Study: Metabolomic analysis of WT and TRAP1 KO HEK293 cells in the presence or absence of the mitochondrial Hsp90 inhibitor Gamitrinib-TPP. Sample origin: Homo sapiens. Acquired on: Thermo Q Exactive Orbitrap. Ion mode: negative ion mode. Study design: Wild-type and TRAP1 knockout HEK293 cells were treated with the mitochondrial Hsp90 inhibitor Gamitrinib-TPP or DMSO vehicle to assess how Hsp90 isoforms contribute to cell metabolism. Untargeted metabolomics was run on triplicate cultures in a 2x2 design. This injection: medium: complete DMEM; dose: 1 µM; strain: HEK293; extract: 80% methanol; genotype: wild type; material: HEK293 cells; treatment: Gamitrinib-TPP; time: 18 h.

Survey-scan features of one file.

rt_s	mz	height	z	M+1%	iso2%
756	232.925	5.0e4	-	-	-
756	405.095	4.3e4	-	-	-
756	187.109	4.1e4	-	-	-
756	420.934	4.0e4	-	-	-
756	339.123	3.8e4	-	-	-
756	119.039	3.2e4	-	-	-
757	363.984	3.0e5	-	-	-
757	231.028	2.1e5	-	-	-
757	219.062	1.8e5	-	-	-
757	246.073	1.8e5	-	-	-
757	95.976	1.6e5	-	-	-
757	329.988	1.5e5	-	-	-
757	146.028	1.2e5	-	-	-
757	270.968	1.2e5	-	-	-
757	269.942	1.1e5	-	-	-
757	224.024	9.4e4	-	-	-
757	351.970	6.6e4	-	-	-
757	272.884	6.3e4	-	-	-
757	360.017	5.7e4	-	-	-
757	402.977	4.9e4	-	-	-
757	519.041	3.6e4	-	-	-
757	139.999	3.5e4	-	-	-
757	252.019	3.4e4	-	-	-
757	185.155	2.8e4	-	-	-
758	319.037	3.2e5	-	-	-
758	253.924	1.2e5	-	-	-
758	726.043	1.2e5	-	-	-
758	166.015	1.0e5	-	-	-
758	298.932	7.9e4	-	-	-
758	260.976	7.9e4	-	-	-
758	420.038	6.2e4	-	-	-
758	367.972	6.0e4	-	-	-
758	124.991	5.2e4	-	-	-
758	151.521	4.0e4	-	-	-
758	244.023	3.9e4	-	-	-
758	347.040	2.8e4	-	-	-
759	481.090	2.9e5	-	-	-
759	308.006	2.7e5	-	-	-
759	336.887	1.8e5	-	-	-
759	329.951	1.7e5	-	-	-
